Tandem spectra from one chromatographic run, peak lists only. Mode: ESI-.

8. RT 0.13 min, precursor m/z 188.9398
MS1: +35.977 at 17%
[126.905 = 999]

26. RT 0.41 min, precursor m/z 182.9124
[138.922 = 999]

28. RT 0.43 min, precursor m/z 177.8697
[115.058 = 999]

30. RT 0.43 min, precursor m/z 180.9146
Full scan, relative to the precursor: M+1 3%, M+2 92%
[100.928 = 547; 136.925 = 999]

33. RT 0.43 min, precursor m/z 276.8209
[160.843 = 999]

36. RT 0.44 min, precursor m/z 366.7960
[212.885 = 999]

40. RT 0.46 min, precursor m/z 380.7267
[180.827 = 374; 182.825 = 999; 184.823 = 919; 196.891 = 21; 282.736 = 42; 284.732 = 47]

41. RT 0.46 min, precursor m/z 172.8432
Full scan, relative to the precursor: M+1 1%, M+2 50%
[128.893 = 920; 172.843 = 999]

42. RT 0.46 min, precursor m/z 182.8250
[129.408 = 60; 136.923 = 43; 138.925 = 56; 182.825 = 999]

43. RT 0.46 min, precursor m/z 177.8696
[160.844 = 999]

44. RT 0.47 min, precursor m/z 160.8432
[118.911 = 171; 158.845 = 180; 160.843 = 999]

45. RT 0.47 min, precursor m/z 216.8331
[170.845 = 401; 172.843 = 999; 174.841 = 449]

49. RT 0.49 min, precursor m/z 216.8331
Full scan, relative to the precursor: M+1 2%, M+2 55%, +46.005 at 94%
[172.843 = 999; 174.841 = 74]

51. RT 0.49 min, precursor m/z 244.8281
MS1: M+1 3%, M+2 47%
[172.842 = 999; 174.838 = 111]

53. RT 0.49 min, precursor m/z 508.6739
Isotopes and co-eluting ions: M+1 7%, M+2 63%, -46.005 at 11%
[115.037 = 228; 126.904 = 633; 180.827 = 905; 182.826 = 472; 184.821 = 466; 242.831 = 760; 244.827 = 999; 246.827 = 483; 262.838 = 477; 428.376 = 228]

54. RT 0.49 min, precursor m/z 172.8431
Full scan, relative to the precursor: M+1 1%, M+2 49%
[126.896 = 34; 128.894 = 753; 172.843 = 999]

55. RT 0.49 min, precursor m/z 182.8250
[111.082 = 79; 136.924 = 222; 137.099 = 102; 138.923 = 87; 180.044 = 81; 180.828 = 464; 181.035 = 79; 181.040 = 77; 181.052 = 203; 182.826 = 999]

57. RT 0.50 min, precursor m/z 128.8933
[126.905 = 999]

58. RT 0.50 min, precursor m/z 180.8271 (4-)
[118.941 = 156; 138.920 = 249; 178.846 = 156; 179.039 = 999; 180.826 = 547; 182.825 = 966]

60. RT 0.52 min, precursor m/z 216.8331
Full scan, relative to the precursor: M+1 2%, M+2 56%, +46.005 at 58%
[172.843 = 999; 174.841 = 72]

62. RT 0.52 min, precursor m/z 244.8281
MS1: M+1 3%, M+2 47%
[106.766 = 68; 172.843 = 999; 174.840 = 70]

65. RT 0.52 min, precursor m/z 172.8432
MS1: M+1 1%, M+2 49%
[128.894 = 519; 132.020 = 15; 172.843 = 999]

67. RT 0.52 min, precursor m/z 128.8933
[126.905 = 999]

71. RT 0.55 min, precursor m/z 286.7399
[159.835 = 31; 286.741 = 999]

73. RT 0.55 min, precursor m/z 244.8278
[114.654 = 106; 126.908 = 170; 147.038 = 103; 157.096 = 109; 162.971 = 120; 170.845 = 317; 172.843 = 999; 174.840 = 523; 178.937 = 136; 183.054 = 109]

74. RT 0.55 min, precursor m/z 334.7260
[126.905 = 999; 334.729 = 219]

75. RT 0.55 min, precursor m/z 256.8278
[102.919 = 825; 104.916 = 400; 118.913 = 391; 149.928 = 348; 174.905 = 323; 176.900 = 285; 177.923 = 999; 178.935 = 613; 179.921 = 434; 218.914 = 212]

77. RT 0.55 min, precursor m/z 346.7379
[126.905 = 999; 142.913 = 165; 180.827 = 135; 182.826 = 288; 262.839 = 388; 264.837 = 272; 265.824 = 156; 267.820 = 528; 269.818 = 178; 346.738 = 152]

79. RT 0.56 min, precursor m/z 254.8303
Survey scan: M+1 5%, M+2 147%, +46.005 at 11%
[102.920 = 870; 126.905 = 999]

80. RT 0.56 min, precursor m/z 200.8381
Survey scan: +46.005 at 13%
[118.913 = 999; 200.841 = 920]

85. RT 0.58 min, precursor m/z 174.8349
[130.891 = 999]

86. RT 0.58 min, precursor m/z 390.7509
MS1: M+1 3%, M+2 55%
[126.905 = 999]

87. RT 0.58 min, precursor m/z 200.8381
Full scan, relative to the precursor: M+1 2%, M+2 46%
[120.908 = 999; 200.839 = 562]

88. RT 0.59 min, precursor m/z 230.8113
[126.905 = 999; 227.832 = 89; 228.814 = 384; 230.811 = 358]

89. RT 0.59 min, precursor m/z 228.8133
[120.911 = 48; 126.905 = 999; 208.828 = 37; 226.831 = 97; 228.813 = 124]

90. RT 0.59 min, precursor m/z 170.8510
[126.895 = 406; 128.894 = 999]

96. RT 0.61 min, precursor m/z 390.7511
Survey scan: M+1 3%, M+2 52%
[126.905 = 999]

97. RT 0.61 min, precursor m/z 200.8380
[118.914 = 999]

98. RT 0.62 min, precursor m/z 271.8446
[126.905 = 999; 254.818 = 68]

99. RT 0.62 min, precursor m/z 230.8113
[126.905 = 999; 228.813 = 296; 230.809 = 585]

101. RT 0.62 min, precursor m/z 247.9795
[126.905 = 999]

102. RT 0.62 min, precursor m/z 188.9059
[126.905 = 999]

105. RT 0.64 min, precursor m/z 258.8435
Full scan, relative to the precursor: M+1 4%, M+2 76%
[178.915 = 470; 258.844 = 999]

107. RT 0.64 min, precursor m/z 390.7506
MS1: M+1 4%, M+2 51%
[126.905 = 999]

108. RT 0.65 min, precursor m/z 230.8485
[126.904 = 999]

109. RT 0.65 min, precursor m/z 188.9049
[126.905 = 999]

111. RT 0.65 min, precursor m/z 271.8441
[126.905 = 999]

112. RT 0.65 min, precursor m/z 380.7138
[126.905 = 999; 380.714 = 130]

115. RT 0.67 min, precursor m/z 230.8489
[126.906 = 999; 171.137 = 968]

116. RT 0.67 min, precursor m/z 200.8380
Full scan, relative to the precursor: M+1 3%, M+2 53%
[118.915 = 999; 200.838 = 714]

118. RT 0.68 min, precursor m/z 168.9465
[168.946 = 999]

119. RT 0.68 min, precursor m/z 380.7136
[126.905 = 999; 380.715 = 136]

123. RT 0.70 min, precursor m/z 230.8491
[126.904 = 999]

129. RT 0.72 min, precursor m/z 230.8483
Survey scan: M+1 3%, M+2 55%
[126.905 = 999]

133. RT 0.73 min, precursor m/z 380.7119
[126.905 = 999; 380.713 = 123]

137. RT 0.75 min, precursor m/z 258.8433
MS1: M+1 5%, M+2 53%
[159.835 = 456; 258.846 = 999]

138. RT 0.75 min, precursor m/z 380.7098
[126.905 = 999; 380.713 = 118]

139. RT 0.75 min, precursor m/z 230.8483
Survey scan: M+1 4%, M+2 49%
[126.905 = 999]

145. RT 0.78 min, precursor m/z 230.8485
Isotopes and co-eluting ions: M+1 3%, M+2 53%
[126.905 = 999]

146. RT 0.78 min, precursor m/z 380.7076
[126.905 = 999; 380.713 = 145]

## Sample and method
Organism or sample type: Asparagopsis taxiformis
Mass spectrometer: Bruker timsTOF
Study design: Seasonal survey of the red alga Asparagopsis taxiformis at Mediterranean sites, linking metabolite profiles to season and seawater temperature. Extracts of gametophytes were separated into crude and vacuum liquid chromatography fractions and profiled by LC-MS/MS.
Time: Winter
Sampling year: 2022
Material: gametophyte thalli
Sample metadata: month: 12; sample source: sample
Study: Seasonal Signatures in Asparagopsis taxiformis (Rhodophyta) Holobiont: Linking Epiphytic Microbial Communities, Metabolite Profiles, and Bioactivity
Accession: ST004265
